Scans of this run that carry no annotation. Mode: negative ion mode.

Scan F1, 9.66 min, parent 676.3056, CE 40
112.9846, int 891 | 214.9139, int 1000 | 226.8271, int 77 | 250.1156, int 65 | 300.9823, int 239

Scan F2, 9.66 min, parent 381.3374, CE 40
146.9601, int 10 | 174.9581, int 15 | 176.9617, int 10 | 284.9747, int 7 | 300.9782, int 29 |
335.2884, int 9 | 335.3324, int 346 | 341.0041, int 13 | 360.9936, int 9 | 363.3317, int 11 |
381.3381, int 1000

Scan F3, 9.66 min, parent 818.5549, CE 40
181.2224, int 228 | 279.2337, int 427 | 300.9671, int 784 | 301.0111, int 1000 | 710.4673, int 443 |
710.5960, int 329

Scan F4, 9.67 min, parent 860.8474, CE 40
78.9581, int 477 | 99.9020, int 244 | 112.9958, int 276 | 152.9966, int 447 | 241.0134, int 368 |
279.2383, int 400 | 280.2402, int 411 | 281.2523, int 517 | 300.9783, int 1000 | 301.0371, int 322 |
431.7730, int 296 | 555.5406, int 295 | 601.7599, int 342 | 721.4413, int 313

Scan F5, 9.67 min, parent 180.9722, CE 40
59.0127, int 19 | 71.0127, int 20 | 89.0231, int 25 | 101.0232, int 30 | 112.9845, int 1000 |
149.0088, int 21 | 161.0040, int 13 | 166.0284, int 15

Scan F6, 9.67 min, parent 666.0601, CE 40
184.0420, int 279 | 187.9730, int 157 | 221.0662, int 168 | 300.9814, int 853 | 666.0591, int 1000

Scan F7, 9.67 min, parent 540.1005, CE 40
78.9581, int 105 | 152.9969, int 24 | 168.0439, int 26 | 224.0694, int 84 | 242.0831, int 17 |
255.2057, int 43 | 255.2330, int 970 | 300.9882, int 43 | 480.3098, int 1000

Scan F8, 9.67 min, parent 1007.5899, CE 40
81.8974, int 240 | 212.9171, int 262 | 233.7688, int 225 | 279.2358, int 365 | 300.9904, int 1000 |
347.2222, int 279 | 797.4619, int 254 | 985.3273, int 274

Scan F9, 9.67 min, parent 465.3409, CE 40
56.0152, int 28 | 85.0580, int 31 | 143.0184, int 34 | 178.9540, int 35 | 300.9760, int 197 |
301.0166, int 50 | 337.1893, int 145 | 397.3314, int 240 | 465.3396, int 1000

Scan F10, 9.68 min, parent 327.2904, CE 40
102.9480, int 52 | 146.9397, int 88 | 190.9299, int 57 | 217.2017, int 210 | 266.9919, int 30 |
281.2878, int 34 | 292.0709, int 30 | 300.9783, int 43 | 301.0119, int 31 | 306.9834, int 38 |
327.2910, int 1000

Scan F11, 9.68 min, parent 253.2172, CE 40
100.1318, int 10 | 116.9954, int 13 | 166.9938, int 16 | 185.0036, int 13 | 204.9911, int 17 |
212.9993, int 11 | 215.9601, int 10 | 232.9868, int 35 | 233.0083, int 14 | 253.2173, int 1000

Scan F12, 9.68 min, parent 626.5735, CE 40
63.8844, int 69 | 79.1002, int 81 | 115.9206, int 108 | 160.9546, int 67 | 197.9706, int 63 |
255.2370, int 101 | 281.2892, int 230 | 300.9996, int 224 | 327.2947, int 119 | 370.3383, int 114 |
626.5734, int 1000

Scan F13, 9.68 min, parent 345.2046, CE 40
180.9653, int 22 | 264.9925, int 43 | 277.2171, int 1000 | 300.9832, int 212 | 314.3636, int 22 |
325.0000, int 34 | 345.2047, int 606

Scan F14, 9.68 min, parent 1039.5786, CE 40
168.9151, int 97 | 175.0775, int 213 | 190.1014, int 303 | 197.0494, int 87 | 247.1741, int 237 |
291.1642, int 228 | 300.9871, int 380 | 435.9456, int 98 | 1039.5765, int 1000

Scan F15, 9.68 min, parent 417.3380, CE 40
60.9055, int 27 | 108.0206, int 36 | 152.9957, int 31 | 252.9903, int 26 | 281.2435, int 27 |
292.8040, int 21 | 301.0000, int 91 | 331.2671, int 42 | 376.9848, int 30 | 389.3421, int 48 |
399.3288, int 103 | 417.3386, int 1000

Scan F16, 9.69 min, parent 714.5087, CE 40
76.9279, int 14 | 78.9580, int 286 | 96.9686, int 34 | 152.9950, int 327 | 181.1179, int 14 |
217.2754, int 17 | 237.9128, int 15 | 255.2092, int 13 | 255.2330, int 1000 | 279.2329, int 119 |
300.9813, int 56 | 301.0508, int 16 | 458.2709, int 39 | 528.8320, int 16 | 643.5250, int 17 |
714.5090, int 581

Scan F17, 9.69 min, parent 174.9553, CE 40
118.9652, int 314 | 146.9602, int 1000 | 146.9884, int 12 | 160.9760, int 50 | 174.9554, int 171

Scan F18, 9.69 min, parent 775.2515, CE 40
75.0718, int 167 | 99.1048, int 166 | 261.0052, int 197 | 300.9780, int 1000 | 403.7463, int 188 |
710.7069, int 327

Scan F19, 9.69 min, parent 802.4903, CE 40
112.9959, int 137 | 216.1183, int 1000 | 216.1444, int 292 | 265.8612, int 141 | 279.2360, int 169 |
288.8197, int 141 | 300.9784, int 292 | 301.0110, int 150 | 337.0592, int 150 | 587.5008, int 151

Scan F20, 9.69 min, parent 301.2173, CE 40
93.9407, int 27 | 112.9854, int 33 | 136.9327, int 63 | 164.9266, int 121 | 174.9571, int 26 |
176.9976, int 27 | 197.0040, int 48 | 240.9917, int 56 | 252.9923, int 53 | 281.0071, int 31 |
301.2174, int 1000

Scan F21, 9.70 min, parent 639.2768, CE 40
78.9588, int 293 | 115.9517, int 76 | 152.9951, int 356 | 241.0152, int 212 | 255.2327, int 438 |
278.0063, int 75 | 300.9675, int 150 | 301.0084, int 280 | 377.1177, int 79 | 571.2900, int 1000

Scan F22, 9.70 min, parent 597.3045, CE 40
78.9579, int 309 | 91.9906, int 32 | 96.9693, int 49 | 102.8518, int 34 | 152.9951, int 570 |
180.1841, int 32 | 200.7694, int 33 | 215.7575, int 148 | 215.7844, int 198 | 223.0027, int 85 |
241.0124, int 148 | 281.2485, int 454 | 301.0076, int 66 | 315.0537, int 78 | 593.5706, int 35 |
597.3055, int 1000

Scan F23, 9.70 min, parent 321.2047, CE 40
58.8879, int 12 | 174.9588, int 17 | 252.9913, int 28 | 253.1886, int 34 | 253.2171, int 1000 |
254.9883, int 19 | 281.0070, int 19 | 300.9820, int 92 | 321.2046, int 564

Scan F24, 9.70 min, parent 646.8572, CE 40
134.8999, int 217 | 169.0950, int 188 | 241.1200, int 207 | 300.9634, int 423 | 301.0068, int 1000 |
394.9773, int 167

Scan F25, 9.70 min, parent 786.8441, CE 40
213.7798, int 58 | 213.8006, int 1000 | 300.9380, int 59 | 301.0016, int 244 | 349.7180, int 58 |
392.9857, int 50 | 429.0184, int 61 | 513.1110, int 59 | 532.9133, int 64

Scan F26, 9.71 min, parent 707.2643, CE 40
77.9741, int 171 | 85.9842, int 179 | 278.7084, int 201 | 280.8248, int 179 | 300.9847, int 1000 |
571.2976, int 308

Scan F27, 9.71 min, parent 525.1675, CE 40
112.9846, int 1000 | 248.9635, int 66 | 253.2176, int 516 | 300.9936, int 307 | 321.2047, int 521 |
389.1965, int 98

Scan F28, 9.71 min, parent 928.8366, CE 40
70.9450, int 287 | 85.9889, int 290 | 103.0290, int 309 | 265.8029, int 320 | 267.1694, int 311 |
301.0063, int 1000 | 371.8776, int 335 | 452.4956, int 335 | 695.7943, int 328

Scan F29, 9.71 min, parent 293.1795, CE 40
89.0234, int 325 | 96.9590, int 639 | 112.9855, int 38 | 113.0968, int 31 | 130.0393, int 27 |
157.0113, int 213 | 213.9613, int 216 | 213.9880, int 207 | 220.1487, int 27 | 233.0055, int 44 |
236.1083, int 28 | 252.9936, int 79 | 273.0008, int 29 | 293.1797, int 1000

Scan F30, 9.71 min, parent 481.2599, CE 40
78.9578, int 168 | 112.9841, int 11 | 152.9947, int 32 | 168.0423, int 31 | 213.9559, int 25 |
213.9951, int 13 | 224.0692, int 72 | 225.0724, int 39 | 242.0792, int 17 | 255.2329, int 473 |
256.2362, int 1000 | 345.2055, int 14

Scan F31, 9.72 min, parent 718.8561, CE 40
101.0527, int 66 | 167.0309, int 58 | 214.1550, int 1000 | 255.2350, int 75 | 300.9697, int 91 |
301.0099, int 129 | 302.9383, int 70

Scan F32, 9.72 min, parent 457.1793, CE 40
55.9754, int 64 | 67.9402, int 74 | 71.0299, int 66 | 109.0650, int 154 | 112.9844, int 1000 |
139.0401, int 61 | 156.1445, int 82 | 218.8173, int 62 | 253.2170, int 746 | 300.9879, int 286 |
321.2050, int 934

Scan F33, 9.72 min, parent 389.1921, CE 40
69.9683, int 81 | 92.9943, int 81 | 112.9846, int 683 | 214.8056, int 432 | 214.8458, int 240 |
228.0449, int 84 | 253.2174, int 933 | 300.9867, int 179 | 312.9467, int 78 | 321.2048, int 1000

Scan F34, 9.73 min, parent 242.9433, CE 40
78.9584, int 16 | 118.9651, int 142 | 146.9602, int 733 | 160.9765, int 31 | 174.9317, int 30 |
174.9554, int 1000 | 202.9943, int 19

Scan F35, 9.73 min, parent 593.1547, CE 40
112.9846, int 1000 | 113.1017, int 70 | 152.9971, int 90 | 180.9750, int 165 | 206.0431, int 70 |
214.9860, int 594 | 215.0123, int 199 | 248.9608, int 129 | 253.2159, int 291 | 259.1279, int 60 |
300.9671, int 102 | 301.0064, int 122 | 321.2060, int 524 | 389.1961, int 122 | 457.1834, int 110

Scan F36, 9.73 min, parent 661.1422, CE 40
78.9584, int 91 | 89.9403, int 92 | 96.9595, int 84 | 102.1207, int 92 | 112.9854, int 107 |
194.0337, int 93 | 215.1528, int 1000 | 235.0746, int 87 | 280.2382, int 135 | 300.9836, int 309 |
558.9219, int 98

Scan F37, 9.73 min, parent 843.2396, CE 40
59.0129, int 369 | 76.9621, int 242 | 111.0319, int 279 | 191.2110, int 254 | 278.1402, int 288 |
300.9774, int 1000 | 301.0340, int 417

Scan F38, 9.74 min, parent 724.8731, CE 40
112.9855, int 747 | 151.1284, int 263 | 167.2006, int 240 | 300.9693, int 910 | 301.0122, int 1000 |
316.9500, int 399 | 535.0878, int 265 | 709.5039, int 580

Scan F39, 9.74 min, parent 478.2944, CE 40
78.9579, int 772 | 96.9696, int 107 | 152.9949, int 281 | 159.1942, int 38 | 171.0054, int 214 |
215.0657, int 455 | 281.2535, int 143 | 300.9778, int 79 | 301.0118, int 37 | 478.2938, int 1000

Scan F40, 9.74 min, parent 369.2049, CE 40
111.0847, int 12 | 112.9859, int 15 | 115.9763, int 15 | 136.9328, int 29 | 164.9265, int 70 |
174.9571, int 37 | 232.9173, int 15 | 300.9829, int 72 | 301.1620, int 27 | 301.1814, int 32 |
301.2174, int 1000 | 328.9872, int 18 | 340.9987, int 15 | 369.2046, int 557

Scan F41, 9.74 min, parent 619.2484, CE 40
112.9858, int 332 | 203.0157, int 233 | 255.2362, int 763 | 266.1953, int 265 | 279.2373, int 882 |
300.9696, int 1000 | 301.0130, int 753 | 328.1026, int 242 | 345.2930, int 237 | 415.2301, int 510 |
483.2113, int 373 | 483.2810, int 786 | 500.8919, int 259 | 573.8853, int 273

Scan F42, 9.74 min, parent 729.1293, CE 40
88.9606, int 87 | 112.9851, int 236 | 127.0333, int 101 | 197.8440, int 95 | 214.8750, int 322 |
214.8998, int 1000 | 262.7485, int 106 | 300.9731, int 212 | 340.7305, int 103 | 416.3949, int 99

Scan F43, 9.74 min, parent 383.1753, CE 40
110.9747, int 430 | 118.9665, int 76 | 146.9617, int 60 | 150.9542, int 27 | 160.9760, int 129 |
172.9771, int 24 | 178.9492, int 43 | 178.9650, int 179 | 199.1717, int 26 | 253.2192, int 43 |
256.9885, int 30 | 300.9817, int 176 | 302.9886, int 33 | 351.1530, int 48 | 353.1658, int 119 |
355.1840, int 30 | 363.0000, int 28 | 383.1753, int 1000

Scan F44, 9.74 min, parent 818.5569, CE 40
63.9941, int 182 | 73.0092, int 186 | 74.0582, int 193 | 122.0337, int 193 | 153.8787, int 198 |
159.0468, int 210 | 279.2348, int 212 | 301.0023, int 1000 | 342.1678, int 212 | 710.0237, int 324

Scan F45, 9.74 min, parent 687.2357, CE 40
112.9855, int 609 | 146.0571, int 349 | 152.9963, int 474 | 203.8981, int 322 | 255.2365, int 973 |
279.2366, int 842 | 300.9458, int 385 | 300.9994, int 1000 | 483.2122, int 575 | 483.2821, int 978 |
516.1701, int 375 | 664.2267, int 355 | 666.4194, int 417

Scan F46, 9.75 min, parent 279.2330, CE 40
279.1632, int 11 | 279.1849, int 24 | 279.2007, int 35 | 279.2328, int 1000

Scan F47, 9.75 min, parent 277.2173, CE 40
74.0096, int 9 | 188.9991, int 16 | 192.9911, int 24 | 209.0048, int 14 | 228.9923, int 21 |
256.9865, int 28 | 277.2173, int 1000

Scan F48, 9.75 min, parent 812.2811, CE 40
66.0772, int 159 | 163.1226, int 158 | 193.2337, int 166 | 274.9104, int 159 | 300.9714, int 1000 |
301.0150, int 752 | 458.0868, int 172 | 503.0033, int 151 | 581.2071, int 160 | 712.2324, int 494

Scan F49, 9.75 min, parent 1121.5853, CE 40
93.1132, int 150 | 112.9850, int 236 | 180.8591, int 168 | 300.9992, int 1000 | 519.4506, int 183 |
662.0062, int 217 | 689.5139, int 199 | 710.6442, int 377

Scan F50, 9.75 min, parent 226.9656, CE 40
70.9983, int 44 | 78.9587, int 93 | 86.9935, int 74 | 89.0640, int 30 | 102.9887, int 113 |
114.9878, int 173 | 130.9827, int 827 | 140.9962, int 56 | 142.9933, int 116 | 152.9950, int 205 |
158.9778, int 1000 | 163.0000, int 83 | 178.9944, int 82 | 181.0728, int 42 | 206.9900, int 87 |
207.0094, int 49

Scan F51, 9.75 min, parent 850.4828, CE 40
75.0264, int 208 | 107.1461, int 233 | 300.9705, int 1000 | 301.0144, int 751 | 545.7192, int 227 |
709.8319, int 708

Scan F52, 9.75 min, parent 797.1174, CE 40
59.0129, int 191 | 76.9272, int 143 | 177.9105, int 183 | 300.9788, int 1000 | 301.0211, int 317 |
305.2508, int 154 | 709.9095, int 311

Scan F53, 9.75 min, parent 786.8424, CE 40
78.9586, int 231 | 102.8684, int 206 | 152.8203, int 210 | 300.9873, int 1000 | 527.7443, int 229 |
572.5445, int 250 | 709.9250, int 217

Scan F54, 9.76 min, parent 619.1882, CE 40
78.9584, int 189 | 112.9853, int 363 | 152.9969, int 387 | 177.8560, int 96 | 222.0005, int 100 |
255.2330, int 778 | 279.2339, int 646 | 301.0010, int 602 | 415.2258, int 426 | 483.2138, int 215 |
483.2800, int 1000 | 607.8787, int 112

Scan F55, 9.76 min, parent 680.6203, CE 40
215.0504, int 859 | 232.7455, int 67 | 253.2207, int 144 | 297.9506, int 70 | 300.9845, int 258 |
337.3533, int 261 | 383.3576, int 179 | 420.8113, int 72 | 675.7623, int 71 | 680.6215, int 1000

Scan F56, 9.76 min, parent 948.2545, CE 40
141.9581, int 74 | 214.1761, int 1000 | 300.9924, int 377 | 430.3536, int 83

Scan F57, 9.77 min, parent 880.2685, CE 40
104.0713, int 148 | 123.9158, int 192 | 185.1822, int 149 | 300.9789, int 1000 | 448.1203, int 180 |
710.0846, int 323

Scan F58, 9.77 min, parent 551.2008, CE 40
78.9579, int 87 | 112.9842, int 18 | 152.9950, int 289 | 171.0056, int 12 | 227.0332, int 29 |
255.2330, int 759 | 279.2332, int 189 | 300.9739, int 25 | 301.0159, int 13 | 415.2261, int 113 |
483.2744, int 1000

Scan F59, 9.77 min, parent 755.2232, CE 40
78.9585, int 534 | 152.9950, int 795 | 167.1148, int 152 | 255.2351, int 246 | 279.2334, int 1000 |
300.9672, int 293 | 301.0087, int 618 | 421.4330, int 147 | 483.2784, int 198 | 628.3726, int 155 |
691.3238, int 152 | 711.1919, int 244 | 711.3239, int 208

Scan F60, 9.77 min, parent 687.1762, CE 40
57.9092, int 110 | 112.9854, int 251 | 152.9964, int 332 | 213.7956, int 1000 | 213.8217, int 583 |
255.2324, int 677 | 279.2368, int 378 | 300.9801, int 420 | 404.7556, int 99 | 483.2144, int 172 |
483.2767, int 543 | 495.7374, int 109

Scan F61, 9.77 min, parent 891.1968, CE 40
111.8457, int 134 | 159.1650, int 120 | 300.9839, int 1000 | 710.0613, int 346 | 784.7263, int 112

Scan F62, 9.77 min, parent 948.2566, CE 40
89.1194, int 197 | 182.1852, int 207 | 300.9872, int 1000 | 410.3318, int 252 | 462.8578, int 264 |
562.6460, int 301 | 665.2665, int 255 | 894.1224, int 289

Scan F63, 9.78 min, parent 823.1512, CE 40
61.9730, int 114 | 139.8619, int 130 | 185.8735, int 126 | 300.9613, int 284 | 301.0023, int 1000 |
462.9686, int 130 | 548.3602, int 155 | 709.5393, int 317

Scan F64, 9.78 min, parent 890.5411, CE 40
131.1323, int 153 | 167.8120, int 172 | 300.9942, int 1000 | 710.3337, int 340

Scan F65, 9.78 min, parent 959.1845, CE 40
152.8934, int 98 | 194.1153, int 111 | 211.7654, int 118 | 300.9855, int 1000 | 504.2013, int 120 |
537.5286, int 114 | 709.6818, int 246

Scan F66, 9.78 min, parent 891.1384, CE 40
90.9474, int 220 | 91.9441, int 203 | 178.9102, int 204 | 216.7451, int 1000 | 216.7717, int 779 |
252.1029, int 206 | 255.2358, int 236 | 301.0035, int 335

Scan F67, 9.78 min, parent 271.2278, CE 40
101.8954, int 32 | 202.9945, int 42 | 204.9910, int 54 | 216.7647, int 62 | 225.2225, int 408 |
271.2279, int 1000

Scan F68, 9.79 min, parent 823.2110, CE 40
71.0908, int 276 | 112.9852, int 289 | 177.7896, int 256 | 208.8841, int 241 | 262.9514, int 245 |
264.1692, int 233 | 279.2413, int 224 | 285.2271, int 248 | 300.9672, int 606 | 301.0084, int 1000 |
323.8860, int 267 | 588.9698, int 277 | 710.3721, int 526 | 768.5703, int 290

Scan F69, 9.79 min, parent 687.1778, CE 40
78.9585, int 89 | 81.9388, int 62 | 112.9857, int 264 | 152.9954, int 350 | 213.7815, int 1000 |
213.8064, int 158 | 255.2335, int 642 | 279.2339, int 349 | 301.0037, int 250 | 310.9546, int 68 |
437.8390, int 74 | 483.2108, int 88 | 483.2752, int 969 | 551.2671, int 90

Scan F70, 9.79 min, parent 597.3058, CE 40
78.9585, int 275 | 105.9754, int 74 | 152.9947, int 380 | 214.0247, int 1000 | 214.0506, int 201 |
241.0142, int 138 | 281.2473, int 376 | 300.9771, int 306 | 597.3051, int 802

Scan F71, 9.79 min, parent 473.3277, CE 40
62.0160, int 48 | 152.9959, int 156 | 213.8089, int 833 | 213.8349, int 179 | 219.1786, int 63 |
254.2099, int 57 | 269.2448, int 57 | 279.2328, int 643 | 300.9827, int 253 | 411.3313, int 248 |
415.2301, int 250 | 429.3365, int 578 | 473.3338, int 1000

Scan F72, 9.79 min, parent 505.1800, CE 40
78.9584, int 328 | 112.9856, int 293 | 152.9956, int 532 | 164.9283, int 276 | 213.7694, int 153 |
213.8046, int 637 | 213.8443, int 186 | 213.8779, int 100 | 227.0352, int 339 | 279.2361, int 244 |
280.2366, int 423 | 287.8002, int 88 | 300.9008, int 106 | 301.0105, int 138 | 301.2169, int 1000 |
369.2040, int 966

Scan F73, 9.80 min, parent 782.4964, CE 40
78.9584, int 322 | 128.9778, int 178 | 152.9969, int 267 | 255.2325, int 1000 | 282.7299, int 186 |
300.9682, int 549 | 301.0113, int 835 | 349.9993, int 180 | 491.5930, int 191 | 647.8618, int 248 |
710.7847, int 331 | 714.5140, int 371 | 738.6348, int 185

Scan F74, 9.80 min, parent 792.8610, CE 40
96.9290, int 58 | 144.8576, int 49 | 173.1727, int 63 | 213.7579, int 1000 | 276.0215, int 54 |
300.9789, int 218 | 694.1451, int 54

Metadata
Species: Triticum aestivum
MS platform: Thermo Q Exactive HF-X Orbitrap
Preparation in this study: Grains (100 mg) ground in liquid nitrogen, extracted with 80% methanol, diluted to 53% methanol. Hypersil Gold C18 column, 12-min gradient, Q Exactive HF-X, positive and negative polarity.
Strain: Zhoumai 22
Extract: 80% methanol
Material: grain
Method: negative polarity, C18
Sample: sample source: wheat grains
Project: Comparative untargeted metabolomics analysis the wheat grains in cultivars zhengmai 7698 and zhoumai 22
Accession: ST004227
